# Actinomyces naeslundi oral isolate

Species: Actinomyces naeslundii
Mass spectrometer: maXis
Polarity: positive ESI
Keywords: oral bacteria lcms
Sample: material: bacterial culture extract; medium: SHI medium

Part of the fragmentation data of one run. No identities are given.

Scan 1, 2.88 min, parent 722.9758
321.980[14];
364.999[13];
398.001[13];
401.929[12];
416.884[20];
419.326[13];
420.076[13];
429.988[8];
430.137[9];
433.980[8];
455.331[9];
504.953[15];
508.811[8];
526.958[8];
560.454[12];
565.483[16];
602.027[6];
622.020[6];
624.029[14];
637.060[9];
644.008[100];
645.021[20];
647.014[6];
662.444[8];
720.953[8]

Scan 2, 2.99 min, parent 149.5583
103.056[9];
105.033[9];
108.073[9];
110.981[9];
112.958[10];
114.998[11];
120.076[24];
125.036[11];
128.016[12];
129.024[7];
132.006[11];
134.057[6];
134.097[37];
135.104[100];
135.144[8];
136.107[31];
146.998[12]

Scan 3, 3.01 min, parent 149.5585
93.073[7];
95.077[7];
110.013[5];
110.983[6];
113.961[5];
117.073[5];
119.015[6];
120.080[6];
125.018[9];
127.034[7];
130.966[7];
131.064[5];
131.977[5];
132.001[8];
133.928[4];
134.095[29];
134.878[3];
135.103[100];
136.016[2];
136.107[35];
136.983[4];
143.013[3];
143.039[4]

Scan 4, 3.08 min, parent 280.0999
94.072[9];
104.056[8];
121.084[9];
138.075[8];
144.034[8];
146.054[8];
149.024[17];
150.040[8];
166.086[8];
168.047[18];
177.059[10];
186.025[9];
193.008[9];
203.028[9];
209.107[10];
217.128[8];
227.072[9];
231.069[8];
235.074[11];
237.102[11];
243.059[9];
258.020[10];
261.120[17];
263.138[10];
265.106[8];
269.023[9];
273.079[8];
280.096[100]

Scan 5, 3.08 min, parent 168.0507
103.052[27];
107.053[30];
115.051[27];
117.958[27];
120.079[37];
124.989[20];
125.988[24];
127.002[12];
128.049[37];
131.051[23];
138.984[30];
141.087[27];
142.063[27];
145.059[67];
146.057[23];
147.003[21];
152.070[23];
159.037[18];
164.002[29];
168.049[100]

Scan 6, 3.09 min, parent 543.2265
141.975[6];
145.060[5];
156.983[4];
229.035[4];
274.057[5];
280.094[11];
280.976[5];
281.099[5];
283.104[100];
284.107[20];
285.119[8];
291.997[8];
300.047[4];
319.072[4];
333.049[4];
335.090[15];
358.435[5];
363.072[6];
392.012[5];
401.115[6];
410.658[4];
419.016[4];
442.483[7];
480.054[4];
483.952[4];
503.134[5];
505.990[4];
543.222[4]

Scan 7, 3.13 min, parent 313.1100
101.004[35];
130.068[13];
160.035[37];
162.026[13];
164.048[14];
177.038[13];
180.039[23];
180.064[13];
188.058[14];
201.121[13];
211.148[13];
233.128[37];
245.124[18];
248.120[14];
249.088[13];
251.142[16];
273.119[22];
285.113[54];
287.146[15];
289.141[26];
291.127[40];
293.126[18];
295.095[100];
296.129[15];
296.193[18];
297.097[13];
303.121[25];
311.172[14]

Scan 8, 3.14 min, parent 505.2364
163.017[4];
188.045[4];
193.134[7];
200.019[5];
249.090[14];
250.093[6];
254.128[4];
267.102[30];
269.104[4];
269.136[4];
285.112[37];
293.206[4];
295.097[41];
296.099[17];
297.132[4];
299.135[6];
303.123[28];
304.130[5];
313.105[100];
314.108[13];
314.185[4];
315.108[7];
317.127[4];
331.117[80];
332.122[11];
349.130[4];
489.262[7];
505.231[29]

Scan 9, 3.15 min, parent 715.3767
249.091[4];
267.097[11];
268.100[2];
285.109[8];
295.096[43];
296.100[9];
297.101[3];
299.080[3];
303.122[6];
313.106[100];
313.209[4];
314.110[21];
315.110[2];
331.117[93];
331.214[4];
332.120[13];
333.123[4];
503.206[4];
504.205[2];
505.233[100];
505.462[2];
506.237[27];
507.243[7];
523.243[79];
523.344[3];
524.245[19];
525.248[5];
526.250[5]

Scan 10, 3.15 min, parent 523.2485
229.026[21];
250.096[16];
265.062[20];
267.076[17];
267.105[39];
274.034[15];
283.074[21];
285.089[34];
285.113[17];
295.095[43];
296.091[15];
303.125[44];
311.072[55];
313.106[100];
314.110[17];
315.106[35];
329.079[41];
331.116[60];
332.125[16];
335.059[15];
348.106[17];
493.209[36];
495.205[14];
495.258[18];
496.214[16];
505.233[85];
506.239[36];
523.242[68]

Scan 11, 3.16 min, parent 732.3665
211.137[9];
267.097[8];
268.081[8];
283.055[11];
284.090[9];
285.081[11];
285.113[13];
311.065[14];
312.085[56];
313.085[13];
320.086[7];
329.079[11];
330.095[75];
331.100[18];
332.097[8];
348.106[100];
349.104[17];
350.110[7];
358.420[7];
424.158[11];
477.253[9];
493.210[27];
521.209[33];
522.223[55];
523.212[32];
524.217[7];
540.231[84];
541.239[26]

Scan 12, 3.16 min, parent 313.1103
101.004[47];
142.033[19];
154.995[22];
162.029[64];
162.048[26];
180.042[20];
183.151[22];
193.138[22];
195.034[19];
211.141[32];
224.992[19];
230.109[32];
233.125[63];
239.050[19];
248.119[21];
249.088[31];
267.096[28];
268.103[26];
269.141[21];
272.094[19];
273.124[20];
285.110[46];
291.126[78];
293.127[21];
295.097[36];
295.189[30];
303.124[100];
307.096[20]

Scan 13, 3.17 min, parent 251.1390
109.075[15];
110.060[15];
151.075[17];
159.011[89];
160.009[14];
177.022[93];
183.024[15];
183.147[22];
186.895[14];
195.033[100];
195.065[15];
195.099[16];
205.016[52];
207.092[15];
210.950[14];
211.143[68];
212.150[21];
215.075[15];
223.025[44];
228.075[14];
233.076[34];
233.124[21];
234.122[14];
235.043[14];
236.116[17];
241.038[44];
246.928[15];
248.126[22]

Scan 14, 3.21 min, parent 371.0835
173.958[42];
184.006[39];
233.146[40];
237.929[42];
243.942[70];
255.138[43];
256.140[39];
256.995[45];
285.942[95];
287.958[38];
293.155[42];
297.982[47];
301.113[42];
320.934[39];
320.987[41];
322.008[39];
329.000[46];
332.952[41];
338.999[45];
348.998[100];
349.106[48];
349.986[39];
351.958[39];
356.141[38]

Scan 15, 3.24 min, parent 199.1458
92.049[15];
100.075[11];
113.036[13];
114.954[13];
121.103[14];
125.027[12];
125.999[12];
126.127[43];
137.002[14];
137.060[12];
137.099[11];
137.958[12];
140.009[13];
141.944[13];
154.123[20];
154.995[11];
156.963[11];
156.981[12];
160.020[13];
162.941[12];
165.094[12];
171.148[35];
176.977[11];
178.088[11];
182.075[12];
185.076[11];
197.125[20];
199.143[100]

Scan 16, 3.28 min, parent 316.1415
102.050[11];
141.139[19];
145.077[11];
154.027[10];
155.115[45];
156.118[10];
160.034[25];
169.134[37];
183.110[11];
188.066[12];
189.065[11];
197.128[38];
198.130[16];
201.124[100];
202.127[17];
211.144[14];
212.099[10];
255.969[10];
275.116[12];
277.116[10];
291.129[30];
293.125[36];
298.003[11];
298.112[10];
314.113[18];
314.144[25];
314.202[27];
316.139[32]

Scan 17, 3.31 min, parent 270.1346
94.980[36];
122.012[47];
122.083[38];
128.986[34];
138.071[34];
155.104[42];
158.010[36];
160.042[44];
162.050[36];
169.027[36];
176.017[36];
179.072[39];
182.986[36];
183.145[85];
199.041[34];
211.142[87];
213.108[44];
225.056[74];
225.077[36];
225.121[41];
248.130[36];
249.096[51];
251.963[36];
257.133[100];
261.188[38];
262.128[44];
267.927[37];
268.146[40]

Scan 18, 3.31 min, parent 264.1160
100.991[5];
123.114[6];
127.903[6];
133.900[5];
169.074[7];
174.989[5];
181.077[5];
190.067[5];
196.101[5];
204.107[5];
211.118[6];
219.090[75];
220.095[15];
221.031[5];
221.101[8];
222.136[5];
223.098[5];
227.081[6];
229.979[6];
230.069[6];
235.091[5];
237.028[9];
244.108[7];
247.087[11];
250.071[6];
262.099[14];
262.186[6];
264.112[100]

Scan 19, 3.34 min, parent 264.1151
100.991[12];
137.055[9];
166.057[7];
169.901[12];
178.107[9];
179.040[9];
186.071[8];
187.126[9];
193.006[14];
197.973[10];
207.086[7];
209.021[7];
209.050[8];
216.118[10];
216.941[7];
217.079[8];
219.027[11];
219.090[51];
221.111[10];
237.013[10];
240.136[10];
241.139[7];
244.090[7];
247.012[8];
247.083[7];
257.110[9];
262.094[12];
264.114[100]

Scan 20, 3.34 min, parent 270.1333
110.058[5];
110.994[5];
125.047[5];
138.124[6];
153.085[5];
162.071[5];
168.138[6];
173.064[6];
176.070[5];
183.146[10];
193.138[5];
198.099[5];
201.039[5];
211.145[32];
230.116[11];
233.133[7];
239.124[17];
239.227[5];
245.074[6];
248.127[100];
248.213[6];
248.242[5];
249.087[12];
249.127[7];
257.132[63];
260.139[7];
267.098[12];
268.101[7]

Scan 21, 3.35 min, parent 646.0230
201.997[5];
211.143[5];
225.074[5];
226.072[7];
228.975[4];
244.085[5];
339.166[5];
340.284[7];
341.111[5];
344.191[7];
344.689[5];
402.236[6];
415.974[5];
416.470[4];
425.067[5];
431.661[5];
436.219[8];
438.195[5];
439.274[5];
440.251[10];
446.067[4];
454.215[5];
468.095[5];
542.619[5];
581.247[5];
627.253[5];
644.008[100];
646.025[7]

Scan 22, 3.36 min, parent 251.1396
98.059[11];
123.046[5];
136.075[14];
137.080[6];
149.916[6];
161.140[5];
165.052[12];
167.154[6];
169.028[7];
169.074[6];
170.012[5];
172.014[6];
173.085[6];
182.080[32];
183.078[6];
205.123[6];
211.143[100];
212.148[6];
218.030[7];
229.825[7];
230.118[6];
233.126[25];
234.016[5];
234.110[6];
235.105[6];
248.128[20];
248.213[5];
249.125[8]

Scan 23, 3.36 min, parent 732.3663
267.078[12];
285.088[15];
303.125[10];
311.067[27];
312.085[36];
313.085[8];
328.084[8];
329.079[58];
330.095[61];
332.076[6];
348.107[100];
349.106[13];
350.110[7];
475.196[19];
491.215[9];
493.209[42];
494.214[14];
495.213[15];
497.212[7];
521.205[87];
521.306[7];
522.218[62];
523.213[33];
525.197[12];
538.207[9];
540.233[76];
541.235[32];
542.230[10]

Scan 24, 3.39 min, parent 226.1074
99.988[10];
113.021[31];
118.963[10];
126.968[10];
128.950[10];
143.961[12];
148.023[8];
154.087[11];
154.948[9];
161.969[8];
162.961[9];
163.979[8];
170.916[9];
174.100[7];
174.989[7];
176.033[8];
180.032[10];
186.955[8];
193.055[7];
200.019[8];
201.031[8];
202.983[14];
206.082[12];
209.104[8];
216.100[11];
218.038[7];
224.081[8];
226.105[100]

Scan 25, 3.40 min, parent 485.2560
98.067[9];
100.085[8];
160.090[7];
162.030[10];
181.134[8];
190.057[8];
192.034[7];
229.133[8];
255.104[7];
265.127[27];
273.096[10];
274.108[12];
291.131[15];
293.124[22];
294.123[7];
305.084[7];
359.204[7];
372.170[11];
373.159[7];
391.146[8];
427.187[7];
437.238[8];
438.254[8];
462.555[10];
463.056[10];
465.246[14];
483.252[68];
485.250[100]

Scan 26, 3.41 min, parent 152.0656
93.073[6];
94.062[6];
94.107[3];
100.993[7];
105.072[6];
106.064[6];
107.072[7];
109.078[7];
110.974[6];
119.050[6];
120.078[12];
121.084[5];
128.983[5];
132.005[5];
132.080[6];
134.075[5];
134.095[34];
135.103[75];
136.103[11];
137.107[7];
143.061[5];
144.043[5];
147.001[7];
150.127[100]

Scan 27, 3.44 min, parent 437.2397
146.979[8];
166.052[6];
177.165[8];
186.020[9];
188.995[6];
189.086[8];
211.937[7];
227.096[6];
233.125[6];
234.949[7];
238.046[8];
246.071[6];
249.929[9];
251.976[6];
266.925[7];
287.020[9];
304.914[8];
320.132[9];
328.176[7];
333.868[10];
373.261[6];
380.199[7];
391.185[7];
406.069[8];
409.207[6];
411.974[6];
426.492[11];
437.237[100]

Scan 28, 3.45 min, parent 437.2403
101.930[58];
121.023[72];
198.026[61];
211.142[61];
212.131[50];
237.138[70];
246.003[57];
251.909[63];
263.125[52];
268.971[77];
274.034[59];
280.006[54];
303.997[57];
313.191[50];
316.178[51];
328.216[62];
331.208[54];
350.272[52];
370.958[53];
372.247[69];
396.890[54];
413.243[53];
415.065[50];
416.226[52];
418.026[100];
419.203[52];
424.037[67];
427.022[52]

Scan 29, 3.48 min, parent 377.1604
114.052[4];
135.992[4];
138.052[6];
139.997[5];
140.974[6];
151.041[4];
204.084[5];
216.087[100];
217.089[18];
229.089[5];
230.106[6];
242.096[5];
253.954[6];
256.992[5];
267.114[4];
269.114[4];
276.054[5];
295.101[5];
296.935[6];
306.821[5];
312.913[5];
313.105[7];
313.325[5];
331.134[6];
345.127[17];
346.140[6];
357.885[5];
377.156[59]

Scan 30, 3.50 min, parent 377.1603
131.001[9];
159.002[6];
167.092[9];
169.017[7];
174.079[8];
175.044[9];
194.011[8];
202.066[9];
216.090[100];
217.091[22];
225.112[9];
241.074[7];
242.100[11];
262.086[7];
282.111[7];
297.107[7];
300.144[7];
302.043[6];
314.118[7];
315.108[7];
329.201[7];
333.104[7];
336.981[8];
345.133[22];
347.162[7];
349.096[9];
355.686[10];
377.156[57]

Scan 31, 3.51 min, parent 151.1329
88.011[6];
91.104[3];
103.053[6];
108.080[6];
108.992[3];
110.006[4];
117.058[4];
120.081[22];
121.077[8];
123.050[5];
125.058[7];
129.158[4];
132.001[6];
133.004[6];
134.075[7];
134.095[33];
134.174[3];
135.047[8];
135.104[100];
136.107[29];
139.017[4];
142.032[9];
145.062[3];
151.130[57]

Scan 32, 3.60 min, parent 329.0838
134.043[6];
136.004[14];
169.002[11];
172.021[7];
178.019[6];
190.042[8];
202.034[7];
213.061[9];
213.159[7];
221.043[7];
228.036[6];
234.928[7];
246.079[9];
264.086[10];
267.112[13];
268.114[6];
269.124[7];
283.074[73];
284.071[10];
301.085[100];
301.230[7];
302.089[14];
303.090[11];
309.095[10];
319.095[70];
320.098[10];
327.179[9];
329.080[93]

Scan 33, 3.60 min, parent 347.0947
130.068[7];
132.003[8];
151.989[7];
178.997[7];
210.124[8];
218.041[8];
234.046[8];
242.095[7];
264.098[10];
267.111[100];
268.114[11];
277.090[7];
283.074[31];
289.090[8];
301.085[41];
303.042[11];
307.101[13];
309.094[25];
319.067[9];
319.102[37];
320.104[23];
325.114[16];
327.112[20];
329.079[69];
329.140[9];
337.080[7];
345.050[15];
345.152[15]

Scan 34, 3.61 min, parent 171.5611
91.059[15];
92.052[11];
103.051[11];
109.096[10];
113.940[10];
120.043[11];
125.072[19];
128.040[11];
129.054[11];
130.063[10];
130.968[10];
131.045[12];
132.001[34];
137.046[11];
138.057[25];
141.966[12];
142.041[15];
143.044[15];
150.013[12];
151.044[46];
160.051[95];
160.117[10];
161.026[11];
161.054[12];
167.059[12];
169.057[100];
169.201[10];
170.054[10]

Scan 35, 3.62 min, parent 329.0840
136.006[13];
154.015[23];
159.009[14];
170.056[12];
183.151[12];
193.994[15];
200.036[14];
209.030[16];
211.138[12];
242.030[17];
242.104[12];
244.140[24];
256.063[16];
267.106[26];
268.116[20];
271.077[12];
274.072[19];
283.077[60];
284.063[13];
292.093[12];
301.085[100];
302.087[27];
319.095[87];
320.096[32];
321.100[17];
327.074[14];
327.227[14];
329.082[90]

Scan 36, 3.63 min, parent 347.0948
106.029[14];
117.069[14];
119.069[15];
146.098[14];
168.993[14];
172.071[18];
216.087[42];
228.039[15];
229.096[18];
230.109[22];
248.061[14];
257.167[21];
267.109[39];
283.071[21];
285.157[40];
287.124[18];
301.080[36];
303.173[28];
309.088[21];
317.061[18];
319.058[15];
319.095[42];
322.048[15];
327.067[16];
329.081[21];
331.165[100];
345.065[19];
347.091[61]

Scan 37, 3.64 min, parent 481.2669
112.990[51];
179.091[87];
193.064[61];
217.096[65];
223.045[86];
236.097[85];
251.133[87];
254.065[56];
267.114[100];
285.131[57];
301.091[61];
315.117[52];
333.033[81];
344.146[62];
345.170[54];
348.104[71];
374.204[65];
390.080[53];
403.183[72];
430.162[71];
433.093[94];
440.062[56];
443.027[54];
453.159[54];
455.110[60];
461.274[58];
471.041[85];
477.981[63]

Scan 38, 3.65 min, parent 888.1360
264.952[12];
266.087[12];
267.110[80];
268.113[10];
346.084[14];
352.085[16];
387.455[15];
415.995[14];
481.429[12];
512.147[14];
520.940[13];
535.015[16];
535.227[10];
540.447[10];
549.945[15];
564.650[11];
580.824[13];
598.433[10];
619.709[12];
622.924[10];
633.869[12];
635.935[12];
644.010[100];
644.107[15];
645.016[26];
677.444[12];
732.957[10];
799.904[10]

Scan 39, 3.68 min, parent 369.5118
217.143[22];
247.938[27];
250.909[25];
255.135[22];
268.132[100];
280.136[26];
308.175[21];
311.155[23];
321.066[24];
327.229[27];
327.949[27];
328.003[23];
328.999[26];
329.993[24];
343.021[26];
344.065[28];
348.008[35];
348.096[37];
349.003[22];
357.999[24]

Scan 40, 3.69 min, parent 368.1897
144.998[31];
146.057[30];
146.929[26];
164.959[32];
171.109[29];
188.039[26];
195.079[25];
216.844[34];
228.063[26];
228.915[27];
240.102[51];
253.935[32];
256.903[29];
257.033[26];
268.025[29];
268.132[100];
269.899[30];
282.105[38];
282.149[56];
287.992[28];
302.026[28];
311.180[27];
322.137[27];
337.712[26];
341.240[26];
348.004[29];
353.285[29];
366.135[41]

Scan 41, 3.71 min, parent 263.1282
105.064[10];
134.941[11];
136.079[20];
138.080[10];
139.036[9];
149.035[12];
154.069[10];
164.949[9];
170.080[10];
178.096[9];
181.078[10];
188.037[11];
189.165[9];
197.978[11];
212.917[10];
214.107[10];
217.079[12];
218.086[11];
220.943[12];
229.074[11];
236.076[11];
242.070[10];
245.158[13];
247.100[10];
254.100[11];
257.040[10];
261.132[17];
263.125[100]

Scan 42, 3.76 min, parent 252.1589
101.948[61];
117.058[79];
141.059[67];
146.996[71];
165.013[88];
169.906[86];
170.992[65];
182.078[71];
182.976[88];
184.089[63];
188.015[72];
193.972[94];
199.045[90];
202.934[79];
205.041[72];
207.072[63];
207.112[68];
209.050[86];
209.113[64];
210.121[83];
212.946[68];
213.921[72];
220.130[63];
221.105[100];
223.009[69];
224.009[81];
231.157[88];
250.115[79]

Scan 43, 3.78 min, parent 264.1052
120.044[1];
120.080[3];
121.079[1];
129.051[2];
136.006[4];
137.045[1];
138.057[2];
142.042[1];
147.021[2];
151.048[4];
153.065[2];
154.020[2];
154.073[5];
159.042[2];
160.053[6];
163.043[2];
169.002[1];
169.058[4];
177.022[2];
187.012[2];
190.055[1];
199.060[6];
200.059[2];
217.130[3];
227.116[2];
245.127[7];
246.130[1];
264.101[100]

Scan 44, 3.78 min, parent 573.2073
283.075[88];
284.079[13];
286.114[3];
301.086[96];
301.221[3];
302.088[17];
303.085[3];
303.108[6];
312.783[3];
313.101[6];
315.111[3];
319.096[81];
320.099[19];
327.077[3];
327.230[8];
329.081[100];
330.084[22];
331.098[7];
347.091[76];
348.095[12];
387.169[3];
452.550[5];
453.062[4];
479.096[4];
527.194[23];
528.202[10];
529.199[4];
539.167[4]

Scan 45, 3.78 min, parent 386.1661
120.080[3];
138.057[3];
142.042[1];
153.064[2];
154.074[5];
160.053[2];
169.057[4];
172.112[4];
200.073[1];
201.139[3];
204.067[1];
217.135[2];
227.077[4];
245.127[5];
264.102[100];
265.104[7];
266.100[1];
267.097[1];
283.076[8];
301.084[11];
302.088[3];
317.063[2];
319.095[11];
320.102[2];
329.080[1];
345.054[3];
346.074[1];
364.080[1]

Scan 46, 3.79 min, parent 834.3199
201.116[9];
283.077[21];
299.046[19];
301.048[12];
301.083[24];
317.059[64];
318.057[14];
319.058[13];
319.094[24];
320.097[9];
344.048[13];
345.054[94];
346.067[58];
347.056[22];
349.046[8];
364.081[100];
365.084[18];
451.101[9];
541.170[9];
543.166[26];
544.168[19];
545.170[9];
588.176[8];
589.171[17];
590.188[84];
591.190[29];
592.191[8];
606.169[10]

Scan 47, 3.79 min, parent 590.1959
218.051[14];
226.084[9];
245.130[10];
283.074[13];
299.045[24];
301.062[20];
301.086[26];
302.059[10];
302.086[11];
306.120[9];
310.973[8];
315.057[13];
317.058[100];
318.059[23];
319.057[13];
319.095[14];
343.059[11];
345.052[57];
345.240[13];
346.062[19];
347.047[35];
348.053[14];
348.107[13];
349.046[10];
349.112[8];
364.082[33];
436.106[9];
543.164[27]

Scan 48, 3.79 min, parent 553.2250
236.049[6];
264.096[5];
267.108[6];
279.105[5];
281.103[6];
284.100[4];
289.091[12];
290.094[4];
299.113[5];
306.120[16];
307.109[8];
308.111[4];
308.125[6];
309.099[23];
309.135[10];
310.102[7];
325.112[16];
327.109[28];
328.115[7];
371.109[14];
386.144[7];
406.150[5];
442.158[6];
460.173[6];
462.163[6];
533.208[9];
551.221[43];
553.218[100]

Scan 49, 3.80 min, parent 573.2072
245.129[3];
264.104[4];
283.075[73];
284.079[21];
286.107[3];
301.085[100];
302.087[23];
303.087[4];
319.096[74];
320.099[13];
321.098[3];
323.091[4];
327.080[3];
327.230[8];
329.081[89];
330.085[19];
331.083[5];
331.108[4];
332.089[3];
347.090[75];
348.095[13];
349.096[3];
384.113[3];
452.553[7];
453.060[3];
527.196[19];
528.205[3];
573.200[4]

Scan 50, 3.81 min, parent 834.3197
173.119[7];
245.128[5];
267.947[4];
283.072[18];
299.047[6];
301.083[22];
302.090[5];
303.054[5];
317.057[35];
318.056[5];
319.054[5];
319.098[19];
325.051[5];
344.045[5];
345.052[24];
346.066[49];
347.073[12];
348.063[6];
364.079[93];
365.085[21];
368.102[5];
424.116[4];
543.162[9];
544.176[7];
589.182[8];
590.191[100];
591.194[19];
592.192[9]

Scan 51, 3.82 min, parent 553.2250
136.081[13];
236.054[24];
245.130[25];
266.096[15];
267.113[16];
284.101[17];
299.119[13];
301.083[16];
303.111[15];
306.116[17];
307.103[45];
307.254[13];
309.099[26];
311.140[20];
313.974[12];
315.064[12];
325.107[15];
327.114[46];
328.038[13];
364.077[18];
371.114[15];
419.151[19];
460.171[16];
462.169[15];
533.208[13];
534.234[19];
551.221[73];
553.218[100]
